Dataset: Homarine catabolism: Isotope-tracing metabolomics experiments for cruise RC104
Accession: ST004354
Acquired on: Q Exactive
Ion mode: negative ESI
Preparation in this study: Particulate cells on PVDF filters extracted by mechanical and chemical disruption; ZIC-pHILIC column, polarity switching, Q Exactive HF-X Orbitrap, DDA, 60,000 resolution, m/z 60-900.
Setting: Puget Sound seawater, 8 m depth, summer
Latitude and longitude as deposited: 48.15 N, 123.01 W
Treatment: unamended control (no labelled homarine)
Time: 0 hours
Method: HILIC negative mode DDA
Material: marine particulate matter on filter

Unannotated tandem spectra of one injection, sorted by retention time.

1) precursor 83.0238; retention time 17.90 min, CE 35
No.	M/Z	rel. int.
1	65.0133	2
2	83.0238	100

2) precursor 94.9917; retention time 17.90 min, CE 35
No.	M/Z	rel. int.
1	76.9688	100
2	94.9917	48

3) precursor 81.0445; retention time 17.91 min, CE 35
No.	M/Z	rel. int.
1	64.0180	5
2	64.0779	1
3	65.0132	17
4	78.1137	1
5	78.9578	1
6	81.0445	100

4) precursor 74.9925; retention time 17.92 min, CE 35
No.	M/Z	rel. int.
1	74.9925	100

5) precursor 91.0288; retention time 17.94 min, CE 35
No.	M/Z	rel. int.
1	50.0024	21
2	57.0147	2
3	59.9661	5
4	64.0180	7
5	65.0133	2
6	74.9895	28
7	75.9610	2
8	82.0428	2
9	84.9419	2
10	91.0289	100

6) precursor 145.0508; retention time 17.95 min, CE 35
No.	M/Z	rel. int.
1	65.0133	7
2	65.9973	4
3	77.0132	11
4	100.9251	6
5	100.9515	3
6	105.0319	3
7	118.0399	100
8	145.0509	37

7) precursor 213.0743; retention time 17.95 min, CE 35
No.	M/Z	rel. int.
1	63.9612	9
2	64.9690	20
3	92.0493	3
4	93.0527	3
5	136.0427	3
6	141.0005	3
7	142.0041	5
8	147.0998	7
9	149.1155	12
10	213.0779	100

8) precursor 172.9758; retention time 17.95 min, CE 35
No.	M/Z	rel. int.
1	65.0132	4
2	74.9925	48
3	90.9701	12
4	132.0557	7
5	132.9832	100
6	133.9838	4
7	146.0348	5
8	154.9468	7
9	154.9588	17
10	172.9760	88

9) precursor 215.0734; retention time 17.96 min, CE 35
No.	M/Z	rel. int.
1	65.9570	11
2	66.9648	21
3	142.9964	4
4	143.9998	5
5	147.0997	7
6	148.9608	26
7	149.1154	14
8	174.9403	7
9	192.9509	4
10	215.0735	100

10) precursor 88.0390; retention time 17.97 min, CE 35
No.	M/Z	rel. int.
1	58.6236	10
2	62.0988	11
3	64.2630	13
4	66.0528	11
5	69.9416	13
6	88.0391	100

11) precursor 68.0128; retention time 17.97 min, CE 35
No.	M/Z	rel. int.
1	50.0024	38
2	65.9973	3
3	68.0129	100

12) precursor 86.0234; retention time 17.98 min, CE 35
No.	M/Z	rel. int.
1	50.2743	8
2	64.7586	8
3	69.4860	7
4	69.5750	7
5	72.6165	8
6	83.2170	8
7	86.0236	100

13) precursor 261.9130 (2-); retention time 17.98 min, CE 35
No.	M/Z	rel. int.
1	74.9926	31
2	218.9633	25
3	231.9492	17
4	235.9331	27
5	244.9386	24
6	248.9238	14
7	257.9291	100
8	258.4285	28
9	261.9135	69
10	270.9194	28

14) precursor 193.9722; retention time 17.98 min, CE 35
No.	M/Z	rel. int.
1	61.9871	8
2	64.0232	2
3	136.9388	5
4	149.9546	2
5	153.9835	2
6	173.0148	2
7	191.9741	3
8	193.9724	100

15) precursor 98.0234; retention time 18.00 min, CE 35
No.	M/Z	rel. int.
1	51.9228	2
2	51.9590	2
3	64.0836	2
4	66.0085	4
5	75.8853	3
6	75.9920	2
7	83.0656	2
8	98.0235	100

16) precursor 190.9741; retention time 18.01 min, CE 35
No.	M/Z	rel. int.
1	74.9925	1
2	76.9901	1
3	90.9701	2
4	132.9832	2
5	134.9809	1
6	150.9584	3
7	164.9386	5
8	190.9742	100

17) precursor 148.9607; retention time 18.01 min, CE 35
No.	M/Z	rel. int.
1	74.9926	60
2	106.0398	4
3	122.0349	1
4	148.9609	100

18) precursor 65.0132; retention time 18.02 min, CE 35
No.	M/Z	rel. int.
1	64.0055	2
2	64.9691	1
3	65.0133	100

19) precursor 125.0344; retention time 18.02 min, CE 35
No.	M/Z	rel. int.
1	59.0586	44
2	67.0289	84
3	81.0446	52
4	83.0239	36
5	104.0228	41
6	117.0096	46
7	125.0346	100

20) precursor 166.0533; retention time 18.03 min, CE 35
No.	M/Z	rel. int.
1	65.0133	1
2	74.9923	2
3	79.9561	45
4	80.9640	3
5	81.0445	3
6	82.0397	4
7	97.0394	3
8	124.0505	4
9	139.0502	2
10	166.0535	100

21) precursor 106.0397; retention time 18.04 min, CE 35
No.	M/Z	rel. int.
1	64.0180	10
2	65.0133	16
3	106.0398	100

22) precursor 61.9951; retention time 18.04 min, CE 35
No.	M/Z	rel. int.
1	60.9919	1
2	61.9871	100
3	61.9952	38

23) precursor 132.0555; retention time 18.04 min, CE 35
No.	M/Z	rel. int.
1	50.0024	5
2	64.0180	6
3	65.0133	11
4	67.0289	61
5	74.9925	17
6	77.0132	4
7	81.0445	20
8	91.0289	100
9	105.0446	31
10	132.0556	88

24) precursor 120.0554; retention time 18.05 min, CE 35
No.	M/Z	rel. int.
1	53.0707	1
2	61.9872	1
3	65.0133	3
4	65.9973	1
5	79.0289	5
6	82.9976	1
7	93.0082	1
8	93.0444	1
9	94.9916	6
10	120.0555	100

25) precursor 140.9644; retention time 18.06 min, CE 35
No.	M/Z	rel. int.
1	63.9612	4
2	74.9926	100

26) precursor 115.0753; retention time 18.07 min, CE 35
No.	M/Z	rel. int.
1	64.0178	6
2	66.9601	5
3	71.0126	5
4	71.0490	15
5	73.0394	23
6	74.9925	53
7	89.0132	9
8	97.0282	6
9	98.9632	4
10	115.0752	100

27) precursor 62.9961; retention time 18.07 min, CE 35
No.	M/Z	rel. int.
1	62.9961	100

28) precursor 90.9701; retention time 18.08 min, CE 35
No.	M/Z	rel. int.
1	50.0024	10
2	54.0645	1
3	56.0378	1
4	59.9660	2
5	64.0056	1
6	64.0180	2
7	74.9895	12
8	90.9701	100

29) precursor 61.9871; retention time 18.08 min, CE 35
No.	M/Z	rel. int.
1	60.9919	1
2	61.9871	100
3	61.9952	39

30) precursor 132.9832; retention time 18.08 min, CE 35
No.	M/Z	rel. int.
1	64.0180	1
2	65.0133	3
3	74.9925	8
4	81.0444	1
5	82.0398	1
6	91.0289	3
7	92.0322	1
8	93.0001	4
9	106.0397	2
10	132.9832	100

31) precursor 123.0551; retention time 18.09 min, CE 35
No.	M/Z	rel. int.
1	56.9945	7
2	58.0286	17
3	60.9918	7
4	64.0180	12
5	65.0133	9
6	81.0445	90
7	82.0285	31
8	95.0601	7
9	96.0443	9
10	123.0552	100

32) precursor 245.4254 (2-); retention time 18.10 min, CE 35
No.	M/Z	rel. int.
1	74.9925	100
2	219.9340	34
3	228.4515	25
4	228.9502	25
5	232.9236	59
6	240.9403	35
7	241.4409	46
8	241.9405	28
9	254.4309	32
10	254.9298	50

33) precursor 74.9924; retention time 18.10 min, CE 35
No.	M/Z	rel. int.
1	59.9660	1
2	74.9925	100

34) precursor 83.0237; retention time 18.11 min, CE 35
No.	M/Z	rel. int.
1	65.0133	2
2	83.0238	100

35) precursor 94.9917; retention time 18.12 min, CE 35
No.	M/Z	rel. int.
1	76.9688	100
2	94.9917	49

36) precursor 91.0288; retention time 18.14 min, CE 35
No.	M/Z	rel. int.
1	50.0024	19
2	54.9797	1
3	59.9660	3
4	64.0055	2
5	64.0180	5
6	64.0530	1
7	65.0133	1
8	74.9896	25
9	75.9610	2
10	91.0289	100

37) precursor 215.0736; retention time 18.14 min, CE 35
No.	M/Z	rel. int.
1	65.9570	11
2	66.9649	21
3	143.9998	5
4	144.0079	4
5	147.0999	8
6	148.9609	28
7	149.1156	13
8	174.9404	7
9	192.9510	4
10	215.0736	100

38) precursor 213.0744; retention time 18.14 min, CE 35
No.	M/Z	rel. int.
1	63.9612	10
2	64.9690	21
3	92.0493	3
4	93.0527	4
5	136.0428	3
6	141.0006	3
7	142.0042	5
8	147.0999	7
9	149.1155	11
10	213.0780	100

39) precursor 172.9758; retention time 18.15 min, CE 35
No.	M/Z	rel. int.
1	65.0133	3
2	74.9925	49
3	90.9701	11
4	132.0556	7
5	132.9832	100
6	133.9837	4
7	146.0349	5
8	154.9468	6
9	154.9588	17
10	172.9760	86

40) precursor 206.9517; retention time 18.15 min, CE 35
No.	M/Z	rel. int.
1	74.9926	2
2	132.9833	7
3	188.9409	1
4	206.9518	100

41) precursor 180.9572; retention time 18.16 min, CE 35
No.	M/Z	rel. int.
1	74.9925	100
2	75.9934	2
3	140.9645	49
4	158.9752	16
5	180.9573	4

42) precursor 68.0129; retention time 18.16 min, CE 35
No.	M/Z	rel. int.
1	50.0024	35
2	65.9973	3
3	68.0129	100

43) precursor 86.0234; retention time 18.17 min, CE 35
No.	M/Z	rel. int.
1	57.7651	5
2	65.6248	6
3	69.0137	6
4	69.6104	5
5	72.6010	7
6	76.9462	5
7	81.7591	6
8	86.0234	100

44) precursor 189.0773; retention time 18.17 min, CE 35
No.	M/Z	rel. int.
1	65.0132	4
2	74.9926	22
3	90.9700	5
4	106.0399	6
5	132.9833	12
6	147.0665	6
7	148.9609	100
8	162.0664	4
9	174.9404	10
10	189.0776	5

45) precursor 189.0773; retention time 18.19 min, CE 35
No.	M/Z	rel. int.
1	74.9926	11
2	76.9900	16
3	90.9701	43
4	108.0554	17
5	122.0345	8
6	132.9832	42
7	134.9808	13
8	150.9582	70
9	164.9386	100
10	168.9600	13

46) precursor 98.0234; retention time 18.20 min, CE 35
No.	M/Z	rel. int.
1	66.0085	4
2	74.9236	2
3	75.9048	2
4	82.0273	2
5	98.0235	100

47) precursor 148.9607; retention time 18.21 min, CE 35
No.	M/Z	rel. int.
1	74.9926	60
2	75.9933	2
3	106.0398	4
4	148.9609	100

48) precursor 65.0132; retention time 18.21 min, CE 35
No.	M/Z	rel. int.
1	64.0054	2
2	64.9690	1
3	65.0133	100

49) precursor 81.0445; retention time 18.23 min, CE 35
No.	M/Z	rel. int.
1	58.9344	1
2	59.0420	1
3	64.0180	6
4	65.0133	17
5	81.0446	100

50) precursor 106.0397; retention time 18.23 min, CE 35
No.	M/Z	rel. int.
1	64.0180	10
2	65.0133	16
3	79.0289	1
4	106.0398	100

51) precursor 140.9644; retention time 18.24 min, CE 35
No.	M/Z	rel. int.
1	63.9612	5
2	74.9925	100

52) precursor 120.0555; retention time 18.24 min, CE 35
No.	M/Z	rel. int.
1	61.9871	2
2	65.0133	4
3	65.9973	1
4	71.0200	1
5	79.0290	4
6	92.0240	1
7	93.0082	3
8	94.9917	7
9	105.0318	2
10	120.0555	100

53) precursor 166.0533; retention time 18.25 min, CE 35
No.	M/Z	rel. int.
1	67.0289	3
2	79.9561	44
3	80.9639	5
4	81.0445	2
5	82.0399	3
6	97.0396	4
7	109.0396	3
8	124.0505	9
9	139.0499	2
10	166.0535	100

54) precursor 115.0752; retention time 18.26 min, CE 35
No.	M/Z	rel. int.
1	70.0421	5
2	71.0126	5
3	71.0490	16
4	73.0394	25
5	74.9925	58
6	79.9890	5
7	89.0133	7
8	115.0752	100

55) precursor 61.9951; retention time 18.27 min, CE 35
No.	M/Z	rel. int.
1	60.9919	1
2	61.9871	100
3	61.9951	36

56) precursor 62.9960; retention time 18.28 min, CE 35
No.	M/Z	rel. int.
1	60.9919	1
2	62.9961	100

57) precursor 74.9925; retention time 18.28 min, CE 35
No.	M/Z	rel. int.
1	74.9926	100

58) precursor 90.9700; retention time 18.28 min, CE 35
No.	M/Z	rel. int.
1	50.0024	8
2	59.9660	1
3	62.9538	1
4	64.0181	2
5	65.0135	1
6	70.0043	1
7	70.0604	1
8	74.9896	14
9	90.9702	100

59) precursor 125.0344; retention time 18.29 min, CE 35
No.	M/Z	rel. int.
1	58.0286	20
2	65.9974	23
3	67.0290	68
4	97.0288	19
5	103.8513	18
6	116.9845	19
7	125.0345	100

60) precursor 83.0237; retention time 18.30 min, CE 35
No.	M/Z	rel. int.
1	65.0133	2
2	65.9972	1
3	83.0238	100

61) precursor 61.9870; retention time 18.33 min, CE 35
No.	M/Z	rel. int.
1	60.9919	1
2	61.9871	100
3	61.9952	39

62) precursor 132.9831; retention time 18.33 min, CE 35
No.	M/Z	rel. int.
1	65.0133	3
2	67.0290	1
3	74.9925	9
4	82.0398	1
5	91.0289	3
6	92.0241	1
7	92.0321	1
8	93.0000	4
9	106.0398	3
10	132.9832	100

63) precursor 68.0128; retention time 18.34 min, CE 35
No.	M/Z	rel. int.
1	50.0024	39
2	65.9973	3
3	68.0129	100

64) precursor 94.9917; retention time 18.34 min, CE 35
No.	M/Z	rel. int.
1	76.9688	100
2	94.9918	53

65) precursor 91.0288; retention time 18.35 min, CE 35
No.	M/Z	rel. int.
1	50.0024	27
2	59.0126	2
3	59.9661	6
4	64.0181	4
5	67.0666	2
6	69.9397	2
7	74.9896	39
8	75.9609	3
9	76.9688	2
10	91.0290	100

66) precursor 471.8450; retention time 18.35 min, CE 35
No.	M/Z	rel. int.
1	61.9870	49
2	219.1165	58
3	219.1294	100
4	236.1054	32
5	285.9413	32
6	298.9457	34
7	331.9645	33
8	366.3799	30
9	407.8590	34
10	423.8577	44

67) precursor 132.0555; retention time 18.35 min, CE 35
No.	M/Z	rel. int.
1	50.0024	5
2	64.0180	8
3	65.0133	13
4	67.0289	69
5	74.9925	14
6	81.0446	20
7	91.0289	100
8	93.0000	4
9	105.0446	32
10	132.0556	94

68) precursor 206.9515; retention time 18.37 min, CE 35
No.	M/Z	rel. int.
1	74.9926	2
2	132.9832	6
3	140.9645	1
4	188.9406	1
5	206.9518	100

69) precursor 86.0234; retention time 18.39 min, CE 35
No.	M/Z	rel. int.
1	62.1264	5
2	64.0300	7
3	64.2677	5
4	66.6243	6
5	66.8071	5
6	75.9724	5
7	76.2973	6
8	86.0235	100

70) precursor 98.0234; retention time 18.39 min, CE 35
No.	M/Z	rel. int.
1	66.0086	3
2	76.0949	2
3	98.0235	100

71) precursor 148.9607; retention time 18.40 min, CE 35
No.	M/Z	rel. int.
1	74.9925	59
2	75.9932	2
3	90.9700	1
4	106.0398	4
5	107.0235	1
6	148.9608	100

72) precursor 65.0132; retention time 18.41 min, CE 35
No.	M/Z	rel. int.
1	64.0054	2
2	64.9690	1
3	65.0133	100

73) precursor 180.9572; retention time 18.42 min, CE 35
No.	M/Z	rel. int.
1	74.9925	100
2	75.9934	3
3	140.9645	49
4	158.9752	15
5	180.9570	4

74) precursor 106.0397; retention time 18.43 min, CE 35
No.	M/Z	rel. int.
1	61.8910	1
2	64.0180	11
3	65.0133	14
4	70.0770	1
5	79.0291	1
6	106.0399	100

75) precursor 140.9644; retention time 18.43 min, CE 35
No.	M/Z	rel. int.
1	63.9612	4
2	74.9926	100

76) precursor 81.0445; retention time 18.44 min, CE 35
No.	M/Z	rel. int.
1	64.0180	5
2	65.0133	17
3	81.0445	100

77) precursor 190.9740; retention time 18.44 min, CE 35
No.	M/Z	rel. int.
1	74.9926	1
2	76.9900	1
3	90.9700	2
4	132.9832	2
5	134.9809	1
6	150.9583	3
7	164.9386	5
8	168.9603	1
9	172.9634	1
10	190.9741	100

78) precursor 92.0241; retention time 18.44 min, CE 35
No.	M/Z	rel. int.
1	50.0024	7
2	51.0057	3
3	64.0055	2
4	65.0133	100
5	75.9891	3
6	92.0241	63

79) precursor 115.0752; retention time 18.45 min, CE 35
No.	M/Z	rel. int.
1	59.0126	6
2	62.9917	4
3	71.0490	18
4	72.8768	4
5	73.0395	26
6	74.9926	45
7	78.9442	4
8	88.8913	4
9	89.0134	5
10	115.0753	100

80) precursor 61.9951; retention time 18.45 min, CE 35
No.	M/Z	rel. int.
1	60.9919	1
2	61.9871	100
3	61.9952	38

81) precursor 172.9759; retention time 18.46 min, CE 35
No.	M/Z	rel. int.
1	65.0133	5
2	74.9926	49
3	90.9701	12
4	119.0240	4
5	132.0556	9
6	132.9833	100
7	146.0350	7
8	154.9470	5
9	154.9588	19
10	172.9761	91

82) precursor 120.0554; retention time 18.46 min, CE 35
No.	M/Z	rel. int.
1	60.9617	1
2	63.9777	1
3	65.0132	3
4	79.0289	3
5	82.9366	1
6	83.0077	1
7	94.9918	7
8	100.0104	1
9	105.0320	2
10	120.0555	100

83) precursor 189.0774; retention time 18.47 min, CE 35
No.	M/Z	rel. int.
1	74.9926	21
2	106.0399	9
3	132.9832	14
4	147.0666	9
5	148.0507	7
6	148.9609	100
7	149.9616	7
8	162.0661	6
9	174.9403	8
10	189.0774	7

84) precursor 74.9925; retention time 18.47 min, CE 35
No.	M/Z	rel. int.
1	74.9925	100

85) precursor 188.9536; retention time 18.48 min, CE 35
No.	M/Z	rel. int.
1	65.0133	4
2	74.9925	19
3	90.9701	6
4	106.0398	5
5	132.9832	13
6	147.0665	6
7	148.0509	3
8	148.9609	100
9	174.9401	9
10	188.9535	12

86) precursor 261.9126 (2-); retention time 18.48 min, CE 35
No.	M/Z	rel. int.
1	74.9926	23
2	231.9494	16
3	235.9335	36
4	236.4343	15
5	244.9392	15
6	257.9289	100
7	258.4289	35
8	261.9134	63
9	270.9196	27
10	271.4196	15

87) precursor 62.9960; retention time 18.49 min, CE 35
No.	M/Z	rel. int.
1	60.9919	1
2	62.9961	100

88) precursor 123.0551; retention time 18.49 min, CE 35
No.	M/Z	rel. int.
1	58.0286	14
2	64.0180	8
3	65.0133	11
4	81.0445	91
5	82.0285	25
6	82.0398	6
7	95.0125	4
8	95.0603	7
9	96.0441	7
10	123.0553	100

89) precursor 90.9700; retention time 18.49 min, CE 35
No.	M/Z	rel. int.
1	50.0024	8
2	59.9661	1
3	64.0180	2
4	66.9035	1
5	72.8974	1
6	72.9003	1
7	72.9622	1
8	74.9895	14
9	75.0474	1
10	90.9701	100

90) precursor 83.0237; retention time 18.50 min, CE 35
No.	M/Z	rel. int.
1	65.0133	2
2	83.0238	100

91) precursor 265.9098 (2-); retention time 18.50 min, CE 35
No.	M/Z	rel. int.
1	74.9925	63
2	216.4617	62
3	226.9407	20
4	239.4313	18
5	239.9303	30
6	239.9494	18
7	252.9193	91
8	265.9094	100
9	291.9234	52
10	309.9328	29

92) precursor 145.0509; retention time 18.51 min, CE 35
No.	M/Z	rel. int.
1	63.0957	2
2	64.0180	4
3	65.0133	6
4	77.0133	9
5	79.9293	3
6	100.9248	4
7	118.0399	100
8	145.0510	43

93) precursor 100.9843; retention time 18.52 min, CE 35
No.	M/Z	rel. int.
1	56.9946	38
2	58.0286	47
3	59.9497	11
4	60.9919	13
5	74.9926	100
6	79.1121	11
7	81.0156	11
8	82.9053	12

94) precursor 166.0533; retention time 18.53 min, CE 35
No.	M/Z	rel. int.
1	65.0133	3
2	79.9561	46
3	80.9639	3
4	81.0446	6
5	82.0398	4
6	97.0395	5
7	109.0397	3
8	124.0505	11
9	139.0501	3
10	166.0536	100

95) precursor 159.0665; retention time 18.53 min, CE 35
No.	M/Z	rel. int.
1	65.0132	57
2	74.9925	87
3	76.9901	21
4	78.9176	92
5	93.0526	14
6	106.0398	100
7	118.0398	27
8	119.0477	19
9	132.0556	55
10	159.0667	69

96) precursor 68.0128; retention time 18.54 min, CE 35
No.	M/Z	rel. int.
1	50.0024	36
2	65.9973	4
3	68.0129	100

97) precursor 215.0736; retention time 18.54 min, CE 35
No.	M/Z	rel. int.
1	65.9570	10
2	66.9648	24
3	143.9999	4
4	144.0081	5
5	147.0998	8
6	148.9609	27
7	149.1155	13
8	174.9405	6
9	192.9507	5
10	215.0735	100

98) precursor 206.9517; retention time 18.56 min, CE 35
No.	M/Z	rel. int.
1	74.9926	2
2	132.9833	7
3	140.9649	1
4	148.9610	1
5	206.9518	100

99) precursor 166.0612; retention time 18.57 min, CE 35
No.	M/Z	rel. int.
1	79.9561	100
2	81.0445	9
3	82.0398	9
4	90.0085	5
5	97.0395	10
6	123.0551	5
7	124.0504	12
8	125.0345	6
9	139.0502	6
10	150.0080	4

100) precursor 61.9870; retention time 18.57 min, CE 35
No.	M/Z	rel. int.
1	60.9919	1
2	61.9871	100
3	61.9952	39

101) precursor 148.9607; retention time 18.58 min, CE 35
No.	M/Z	rel. int.
1	74.9926	57
2	106.0398	5
3	148.9609	100

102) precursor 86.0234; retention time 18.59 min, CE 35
No.	M/Z	rel. int.
1	57.9372	6
2	63.8040	7
3	63.8351	6
4	68.3650	6
5	69.2508	6
6	69.2818	7
7	72.4482	6
8	74.4539	7
9	79.1711	6
10	86.0235	100

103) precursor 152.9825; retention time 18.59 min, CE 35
No.	M/Z	rel. int.
1	58.0287	2
2	65.9973	3
3	74.9926	7
4	78.9578	4
5	82.0286	3
6	82.0397	2
7	111.0187	2
8	111.0551	3
9	134.9594	5
10	152.9826	100

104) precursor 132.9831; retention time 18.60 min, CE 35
No.	M/Z	rel. int.
1	65.0133	4
2	74.9925	9
3	82.0398	1
4	91.0289	4
5	92.0241	1
6	92.0322	1
7	93.0001	4
8	105.0446	1
9	106.0398	3
10	132.9832	100

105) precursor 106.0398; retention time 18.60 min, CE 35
No.	M/Z	rel. int.
1	64.0180	10
2	65.0133	15
3	79.0290	1
4	106.0398	100

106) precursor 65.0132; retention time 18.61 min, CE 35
No.	M/Z	rel. int.
1	64.0054	2
2	65.0132	100

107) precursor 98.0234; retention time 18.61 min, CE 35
No.	M/Z	rel. int.
1	61.0731	2
2	66.0085	5
3	70.0286	5
4	80.0240	2
5	82.8693	2
6	91.8681	2
7	98.0235	100

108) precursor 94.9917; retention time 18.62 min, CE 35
No.	M/Z	rel. int.
1	68.0129	2
2	76.9688	100
3	94.9917	55

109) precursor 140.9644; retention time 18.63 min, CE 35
No.	M/Z	rel. int.
1	63.9611	5
2	74.9925	100
3	75.9933	2
4	140.9645	3

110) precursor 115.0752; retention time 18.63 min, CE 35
No.	M/Z	rel. int.
1	71.0126	5
2	71.0490	14
3	73.0395	22
4	74.9926	54
5	89.0132	6
6	95.8635	5
7	115.0753	100

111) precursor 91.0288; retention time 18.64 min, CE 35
No.	M/Z	rel. int.
1	50.0024	22
2	59.9660	2
3	64.0005	2
4	64.0054	2
5	64.0180	3
6	65.0134	2
7	74.9895	23
8	91.0289	100

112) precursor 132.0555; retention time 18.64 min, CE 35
No.	M/Z	rel. int.
1	64.0180	7
2	65.0133	13
3	67.0289	62
4	74.9925	10
5	77.0132	5
6	81.0446	20
7	91.0289	100
8	93.0001	3
9	105.0445	33
10	132.0556	90

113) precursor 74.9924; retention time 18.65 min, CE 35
No.	M/Z	rel. int.
1	74.9925	100

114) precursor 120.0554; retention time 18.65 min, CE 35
No.	M/Z	rel. int.
1	52.9475	1
2	61.9871	2
3	65.0132	5
4	65.9972	2
5	79.0289	5
6	93.0083	2
7	93.0444	1
8	94.9918	7
9	105.0319	1
10	120.0555	100

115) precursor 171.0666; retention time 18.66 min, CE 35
No.	M/Z	rel. int.
1	65.0132	5
2	74.9925	45
3	90.9701	13
4	91.0289	5
5	132.0556	8
6	132.9832	100
7	133.9840	4
8	146.0349	7
9	154.9469	7
10	154.9588	22

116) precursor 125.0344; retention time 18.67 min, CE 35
No.	M/Z	rel. int.
1	58.0287	26
2	65.9973	48
3	67.0288	67
4	69.9613	26
5	73.0561	27
6	81.0443	31
7	125.0343	100

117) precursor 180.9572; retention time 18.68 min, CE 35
No.	M/Z	rel. int.
1	74.9925	100
2	140.9645	45
3	154.0400	3
4	158.9751	15
5	180.9570	2

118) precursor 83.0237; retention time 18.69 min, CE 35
No.	M/Z	rel. int.
1	65.0132	1
2	65.9972	1
3	83.0238	100
